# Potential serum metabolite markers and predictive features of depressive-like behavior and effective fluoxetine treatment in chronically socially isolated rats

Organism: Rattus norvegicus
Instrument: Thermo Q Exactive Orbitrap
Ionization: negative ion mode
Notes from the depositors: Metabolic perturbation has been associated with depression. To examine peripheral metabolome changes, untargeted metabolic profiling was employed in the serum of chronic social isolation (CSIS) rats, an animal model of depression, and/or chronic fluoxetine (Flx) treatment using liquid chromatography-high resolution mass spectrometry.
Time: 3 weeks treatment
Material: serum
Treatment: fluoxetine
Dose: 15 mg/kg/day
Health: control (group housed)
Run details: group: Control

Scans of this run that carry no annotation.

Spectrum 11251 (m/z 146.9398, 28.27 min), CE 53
- over 50%: 61.988
- up to 10%: 56.982,89.025,117.140

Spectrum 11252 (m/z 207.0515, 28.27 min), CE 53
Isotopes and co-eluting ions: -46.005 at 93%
- over 50%: 56.833,92.827

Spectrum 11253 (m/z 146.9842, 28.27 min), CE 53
- over 50%: 61.988
- up to 10%: 53.274,57.695,65.314,68.745,83.607,84.539,89.025,133.771,135.028

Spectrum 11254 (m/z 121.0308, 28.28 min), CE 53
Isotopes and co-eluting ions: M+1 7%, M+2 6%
- over 50%: 121.031
- 10 to 50%: 56.896,70.029,77.949,110.995

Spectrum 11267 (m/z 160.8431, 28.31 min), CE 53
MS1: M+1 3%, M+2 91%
- over 50%: 160.843
- up to 10%: 52.193,53.548,53.559,95.256,105.631

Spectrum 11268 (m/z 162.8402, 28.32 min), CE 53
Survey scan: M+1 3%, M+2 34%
- over 50%: 162.840
- up to 10%: 53.786,60.753,72.578,74.378,95.980,97.480,100.772

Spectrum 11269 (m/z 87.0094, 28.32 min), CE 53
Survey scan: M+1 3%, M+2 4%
- over 50%: 87.009
- 10 to 50%: 58.725,68.605,74.437,77.048,82.507,82.973

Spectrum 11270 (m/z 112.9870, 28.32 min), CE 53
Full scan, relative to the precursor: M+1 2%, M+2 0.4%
- over 50%: 68.996
- 10 to 50%: 62.896,89.891,91.974,93.880

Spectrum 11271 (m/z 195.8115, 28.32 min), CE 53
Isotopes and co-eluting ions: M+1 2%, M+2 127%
- over 50%: 160.843,195.811
- up to 10%: 160.821,166.804

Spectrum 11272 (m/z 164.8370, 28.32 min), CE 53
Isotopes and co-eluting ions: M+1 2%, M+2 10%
- over 50%: 164.837
- 10 to 50%: 99.395,162.905

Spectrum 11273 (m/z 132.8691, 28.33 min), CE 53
- over 50%: 132.869
- 10 to 50%: 53.989,62.902,126.140

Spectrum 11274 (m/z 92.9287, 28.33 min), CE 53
- over 50%: 58.919,65.015

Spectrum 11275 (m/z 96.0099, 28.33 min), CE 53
- over 50%: 68.014,96.010
- 10 to 50%: 50.003,75.109,82.955

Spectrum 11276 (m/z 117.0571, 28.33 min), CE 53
- over 50%: 99.927
- 10 to 50%: 53.682,55.078,67.224,73.546,83.788,89.150

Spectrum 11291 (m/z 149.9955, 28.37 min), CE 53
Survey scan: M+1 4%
- over 50%: 51.893,54.973,86.079,149.995

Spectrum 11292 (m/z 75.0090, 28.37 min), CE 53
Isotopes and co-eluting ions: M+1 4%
- over 50%: 75.009
- 10 to 50%: 50.434,62.959,70.296

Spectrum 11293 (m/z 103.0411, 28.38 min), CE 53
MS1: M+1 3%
- over 50%: 56.799,57.034,59.014,85.080

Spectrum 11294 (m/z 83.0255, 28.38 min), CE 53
- over 50%: 83.026
- 10 to 50%: 52.505,56.834,57.807,71.965,78.505,79.053

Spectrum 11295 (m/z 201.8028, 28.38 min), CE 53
- over 50%: 90.091,96.044,103.112,164.837

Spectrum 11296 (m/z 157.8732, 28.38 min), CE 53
- over 50%: 57.975
- 10 to 50%: 51.918,74.681,76.649,82.664,113.257

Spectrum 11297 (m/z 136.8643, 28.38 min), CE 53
- over 50%: 93.035,136.864
- 10 to 50%: 69.883,80.095

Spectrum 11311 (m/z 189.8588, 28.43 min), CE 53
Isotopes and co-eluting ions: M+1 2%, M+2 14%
- over 50%: 61.988,143.866,161.877
- 10 to 50%: 91.975,141.033
- up to 10%: 69.003,164.986

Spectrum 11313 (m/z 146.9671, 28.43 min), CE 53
- over 50%: 61.988
- up to 10%: 101.849,128.059,130.853

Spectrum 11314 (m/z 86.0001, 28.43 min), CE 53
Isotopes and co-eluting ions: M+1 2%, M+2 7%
- over 50%: 86.000
- 10 to 50%: 52.677,63.030,65.434,70.790,74.844,83.360

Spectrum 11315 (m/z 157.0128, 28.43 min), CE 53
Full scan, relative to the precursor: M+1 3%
- over 50%: 89.025
- 10 to 50%: 51.674,54.071,54.087,56.527,69.861,75.654,78.578,115.533,122.474,129.597,144.101

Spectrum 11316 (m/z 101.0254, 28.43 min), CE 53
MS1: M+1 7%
- over 50%: 74.111,87.734,93.710

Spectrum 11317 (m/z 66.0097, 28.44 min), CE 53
- over 50%: 66.010
- up to 10%: 50.481,50.518,52.799,54.502,56.048,56.074,58.218,58.534,58.757,59.099,59.923,61.723,62.925

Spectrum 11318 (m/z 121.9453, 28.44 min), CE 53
- over 50%: 61.988
- 10 to 50%: 50.743,76.712,100.396

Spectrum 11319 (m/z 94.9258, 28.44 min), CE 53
- over 50%: 57.534,65.137,69.458,87.161

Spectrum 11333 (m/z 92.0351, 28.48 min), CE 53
- over 50%: 92.035
- 10 to 50%: 71.753,74.625,76.045,76.419

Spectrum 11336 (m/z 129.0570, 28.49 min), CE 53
- over 50%: 63.901,91.974,94.916,123.064

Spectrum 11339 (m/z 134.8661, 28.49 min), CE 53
- over 50%: 134.867
- 10 to 50%: 58.797,76.154,82.178,86.545,92.139

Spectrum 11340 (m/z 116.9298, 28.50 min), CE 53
- over 50%: 99.927,116.930
- 10 to 50%: 73.030,91.976

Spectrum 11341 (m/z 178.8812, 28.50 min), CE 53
- over 50%: 57.975
- 10 to 50%: 53.542,59.760,62.849,73.733,79.784,84.129,100.937,167.603,170.824

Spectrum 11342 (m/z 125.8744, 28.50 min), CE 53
- over 50%: 59.735,65.314,72.183,75.600,103.838,112.237

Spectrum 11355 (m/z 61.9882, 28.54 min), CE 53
- over 50%: 61.988

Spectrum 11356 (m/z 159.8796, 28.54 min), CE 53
- over 50%: 56.640,82.455,91.977,92.232,138.273

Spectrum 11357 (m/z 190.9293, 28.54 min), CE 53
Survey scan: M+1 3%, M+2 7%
- over 50%: 53.898,62.936,74.675,104.334,117.879,164.321

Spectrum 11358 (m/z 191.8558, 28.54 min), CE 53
- over 50%: 61.988
- 10 to 50%: 83.998,117.029,121.855,131.933

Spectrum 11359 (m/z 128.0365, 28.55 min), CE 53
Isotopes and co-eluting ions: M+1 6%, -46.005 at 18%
- over 50%: 76.714,86.850,90.357,96.130,111.718,120.152,124.447

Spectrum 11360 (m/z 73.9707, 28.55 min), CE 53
- over 50%: 51.415,63.265,65.335

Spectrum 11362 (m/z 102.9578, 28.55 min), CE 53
- over 50%: 53.169,59.014,80.155,88.223

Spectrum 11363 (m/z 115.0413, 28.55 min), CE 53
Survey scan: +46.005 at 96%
- over 50%: 57.870,61.580,77.385,80.491,80.609,98.964

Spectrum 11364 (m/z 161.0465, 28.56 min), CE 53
- over 50%: 50.838,54.447,95.702,140.525,148.298,151.727

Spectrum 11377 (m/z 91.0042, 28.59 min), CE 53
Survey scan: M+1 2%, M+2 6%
- over 50%: 70.942,79.100

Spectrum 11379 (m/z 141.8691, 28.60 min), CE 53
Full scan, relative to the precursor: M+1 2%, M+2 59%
- over 50%: 51.212,56.117,58.480,97.828,126.081,141.869

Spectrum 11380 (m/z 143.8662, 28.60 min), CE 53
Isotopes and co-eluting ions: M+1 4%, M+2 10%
- over 50%: 82.048,91.974,101.951,125.043

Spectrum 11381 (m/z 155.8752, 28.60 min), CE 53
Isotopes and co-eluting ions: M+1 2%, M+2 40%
- over 50%: 57.976
- 10 to 50%: 61.066,67.895,155.875

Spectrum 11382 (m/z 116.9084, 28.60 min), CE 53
- over 50%: 99.927
- 10 to 50%: 52.283,56.939,66.820,69.761,73.371,91.433

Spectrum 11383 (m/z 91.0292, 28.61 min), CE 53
- over 50%: 76.261,91.030
- 10 to 50%: 54.549,64.803,80.045

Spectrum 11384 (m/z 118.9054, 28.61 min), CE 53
- over 50%: 54.889,71.396,75.018

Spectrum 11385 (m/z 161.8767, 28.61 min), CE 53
- over 50%: 53.094,53.957,66.282,67.627,108.321,143.867,153.747

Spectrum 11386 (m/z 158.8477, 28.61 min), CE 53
- over 50%: 55.470,119.904,125.448,158.848

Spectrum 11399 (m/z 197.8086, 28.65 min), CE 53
- over 50%: 162.840
- 10 to 50%: 128.933,160.843,197.809
- up to 10%: 160.857

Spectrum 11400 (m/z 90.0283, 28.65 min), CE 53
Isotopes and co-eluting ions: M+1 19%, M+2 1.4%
- over 50%: 90.028
- 10 to 50%: 51.476,53.510,60.570,60.859,75.013

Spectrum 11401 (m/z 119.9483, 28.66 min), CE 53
- over 50%: 61.988
- up to 10%: 52.657,56.053,61.078,61.840,80.804,93.774

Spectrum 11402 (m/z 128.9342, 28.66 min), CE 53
- over 50%: 70.184,84.944,101.465,118.729
- 10 to 50%: 61.099,72.697

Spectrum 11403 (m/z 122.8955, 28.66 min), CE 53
- over 50%: 58.040,61.882,73.347,87.571,114.292

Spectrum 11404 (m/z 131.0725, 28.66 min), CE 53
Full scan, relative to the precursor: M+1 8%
- over 50%: 51.038,59.072,85.067,103.896,131.073

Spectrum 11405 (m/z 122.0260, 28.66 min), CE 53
- over 50%: 61.988
- 10 to 50%: 56.903,62.080,63.090,122.026

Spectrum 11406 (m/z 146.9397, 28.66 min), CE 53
- over 50%: 61.988
- up to 10%: 51.876,55.885,58.286,65.801,75.430,87.786,89.025,99.397,102.207,104.563,119.617

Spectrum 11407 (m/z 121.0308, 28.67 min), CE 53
- over 50%: 70.059,82.918,91.973,92.034,121.031

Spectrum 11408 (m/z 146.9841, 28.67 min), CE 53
- over 50%: 61.988
- up to 10%: 61.649,72.688,82.220,89.025,89.827

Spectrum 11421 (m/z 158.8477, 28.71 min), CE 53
- over 50%: 73.989,79.011,137.992,146.192

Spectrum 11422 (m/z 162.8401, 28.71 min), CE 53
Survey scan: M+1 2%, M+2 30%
- over 50%: 162.840
- up to 10%: 104.779,107.578,119.354

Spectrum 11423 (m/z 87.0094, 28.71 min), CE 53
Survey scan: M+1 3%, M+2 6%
- over 50%: 61.767,87.009
- 10 to 50%: 53.908,54.641,64.508,65.488,66.807

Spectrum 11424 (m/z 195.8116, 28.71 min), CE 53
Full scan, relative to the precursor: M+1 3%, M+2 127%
- over 50%: 160.843
- 10 to 50%: 195.811
- up to 10%: 78.022,88.032

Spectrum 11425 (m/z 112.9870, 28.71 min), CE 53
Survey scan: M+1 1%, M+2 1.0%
- over 50%: 68.996
- 10 to 50%: 56.929,70.999,74.941,91.973,109.028

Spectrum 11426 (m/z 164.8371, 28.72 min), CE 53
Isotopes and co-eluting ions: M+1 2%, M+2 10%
- over 50%: 164.837
- 10 to 50%: 56.304,56.920,64.176,74.464,89.505,91.842

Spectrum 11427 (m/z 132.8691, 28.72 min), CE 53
- over 50%: 62.608,70.701,71.077,72.481,75.800,82.822,131.245,132.869
- 10 to 50%: 54.579,83.774

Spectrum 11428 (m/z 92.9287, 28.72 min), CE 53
- over 50%: 63.052,65.014,65.998,92.929

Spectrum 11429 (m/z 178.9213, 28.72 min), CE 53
- over 50%: 57.975,71.522,76.047,94.294,119.892,123.674,125.760

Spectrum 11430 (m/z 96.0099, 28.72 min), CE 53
- over 50%: 50.003,51.634,55.942,62.320,62.583,63.493,68.014,72.300,82.663,83.395,92.284

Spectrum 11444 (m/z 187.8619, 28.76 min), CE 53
- over 50%: 61.988,141.869,159.880
- 10 to 50%: 169.026

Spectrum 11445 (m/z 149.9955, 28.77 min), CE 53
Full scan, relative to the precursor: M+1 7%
- over 50%: 149.996
- 10 to 50%: 62.932,86.084,146.143

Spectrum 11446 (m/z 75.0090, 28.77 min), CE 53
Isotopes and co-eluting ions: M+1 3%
- over 50%: 75.009
- 10 to 50%: 53.236,55.646,57.225,61.820

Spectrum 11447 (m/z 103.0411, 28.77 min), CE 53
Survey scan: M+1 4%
- over 50%: 56.140,60.945,61.119,79.484,83.543,103.041
- 10 to 50%: 53.057

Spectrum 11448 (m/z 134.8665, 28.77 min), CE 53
- over 50%: 134.867
- 10 to 50%: 51.870,53.440,58.376,67.849,75.576,89.355,90.662,100.259,115.666,116.436

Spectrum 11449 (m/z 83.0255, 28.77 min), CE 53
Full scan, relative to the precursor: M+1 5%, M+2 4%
- over 50%: 83.026
- 10 to 50%: 66.478

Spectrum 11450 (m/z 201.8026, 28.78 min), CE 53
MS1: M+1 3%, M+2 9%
- over 50%: 164.837
- 10 to 50%: 79.111,86.049,126.861,158.164

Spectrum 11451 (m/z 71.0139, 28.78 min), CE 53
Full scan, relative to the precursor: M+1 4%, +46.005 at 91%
- over 50%: 71.014
- 10 to 50%: 52.142

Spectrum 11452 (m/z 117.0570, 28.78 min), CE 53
- over 50%: 99.927
- 10 to 50%: 77.058

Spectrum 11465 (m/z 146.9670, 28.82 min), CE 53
- over 50%: 61.988
- up to 10%: 51.926,64.923,111.953,135.058

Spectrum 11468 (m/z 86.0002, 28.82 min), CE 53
- over 50%: 86.000
- 10 to 50%: 56.912,62.083

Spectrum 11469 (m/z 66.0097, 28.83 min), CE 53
- over 50%: 66.010
- up to 10%: 51.986,61.782

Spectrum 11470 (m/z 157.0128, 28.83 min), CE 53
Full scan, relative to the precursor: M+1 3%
- over 50%: 84.891,86.004,89.025,103.189

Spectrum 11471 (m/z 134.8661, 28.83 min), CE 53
- over 50%: 134.867
- 10 to 50%: 51.602,51.650,56.167,57.538,63.345,65.255,70.271,88.143,91.538,92.110,92.465,129.500

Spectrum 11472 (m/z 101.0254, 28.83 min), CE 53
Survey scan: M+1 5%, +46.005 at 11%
- over 50%: 50.569,51.326,55.378,61.349,67.198,79.838,95.961

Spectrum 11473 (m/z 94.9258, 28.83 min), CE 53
- over 50%: 54.333,62.974,75.735

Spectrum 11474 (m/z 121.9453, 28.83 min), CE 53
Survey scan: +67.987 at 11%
- over 50%: 61.988
- 10 to 50%: 57.922,90.047

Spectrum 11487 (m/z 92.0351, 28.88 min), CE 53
- over 50%: 92.035
- 10 to 50%: 54.458,59.299,74.181,75.246,89.813
